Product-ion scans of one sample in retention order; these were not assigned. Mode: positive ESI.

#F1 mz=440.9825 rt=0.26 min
80.948 ... 0.77
82.945 ... 0.20
96.922 ... 0.09
98.919 ... 0.04
112.896 ... 0.03
138.907 ... 0.06
196.865 ... 0.08
198.863 ... 0.09
199.992 ... 0.05
206.895 ... 0.06
207.015 ... 0.07
208.891 ... 0.05
254.825 ... 0.05
256.821 ... 0.09
323.020 ... 0.04
381.024 ... 0.12
403.009 ... 1.00
405.012 ... 0.08

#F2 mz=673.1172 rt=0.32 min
91.882 ... 0.08
96.922 ... 0.07
114.925 ... 0.07
199.991 ... 0.08
204.025 ... 0.14
315.080 ... 0.70
337.026 ... 0.09
337.063 ... 1.00
381.027 ... 0.39
606.423 ... 0.07
656.857 ... 0.07

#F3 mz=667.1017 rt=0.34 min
91.883 ... 0.11
105.140 ... 0.09
149.892 ... 0.08
315.080 ... 0.78
375.011 ... 1.00

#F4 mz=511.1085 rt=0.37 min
74.004 ... 0.05
88.012 ... 0.05
104.974 ... 0.05
150.000 ... 0.06
225.055 ... 0.13
243.066 ... 0.17
251.034 ... 0.06
269.044 ... 0.10
287.055 ... 0.41
305.069 ... 0.12
331.046 ... 1.00
333.344 ... 0.06
340.041 ... 0.07
358.990 ... 0.06
389.183 ... 0.06
406.433 ... 0.06

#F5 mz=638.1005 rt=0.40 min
88.040 ... 0.05
91.885 ... 0.09
132.066 ... 0.33
145.143 ... 0.05
157.810 ... 0.06
160.061 ... 1.00
293.098 ... 0.59
323.162 ... 0.07
345.182 ... 0.06
391.712 ... 0.06
396.986 ... 0.06
554.824 ... 0.07

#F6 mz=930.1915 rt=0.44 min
66.077 ... 0.06
132.066 ... 0.24
160.061 ... 0.89
227.176 ... 0.09
271.197 ... 0.06
293.098 ... 1.00
296.224 ... 0.07
461.799 ... 0.08
656.618 ... 0.07

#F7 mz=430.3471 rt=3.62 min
145.101 ... 0.03
216.182 ... 0.04
217.188 ... 0.04
245.154 ... 0.06
245.219 ... 0.04
249.748 ... 0.03
323.267 ... 0.07
341.280 ... 0.06
358.282 ... 0.28
359.289 ... 1.00
377.301 ... 0.47

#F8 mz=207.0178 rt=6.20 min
87.044 ... 0.06
115.964 ... 1.00
116.972 ... 0.06
121.065 ... 0.16
124.087 ... 0.10
133.975 ... 0.32
165.992 ... 0.05
184.002 ... 0.13

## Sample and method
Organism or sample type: Homo sapiens
Mass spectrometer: Q Exactive
Study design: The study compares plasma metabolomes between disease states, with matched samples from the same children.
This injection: clinical group: other illness (unspecified); material: blood plasma; extract: methanol-water 4:1; method: C18 reverse phase, positive mode, Q Exactive
Project: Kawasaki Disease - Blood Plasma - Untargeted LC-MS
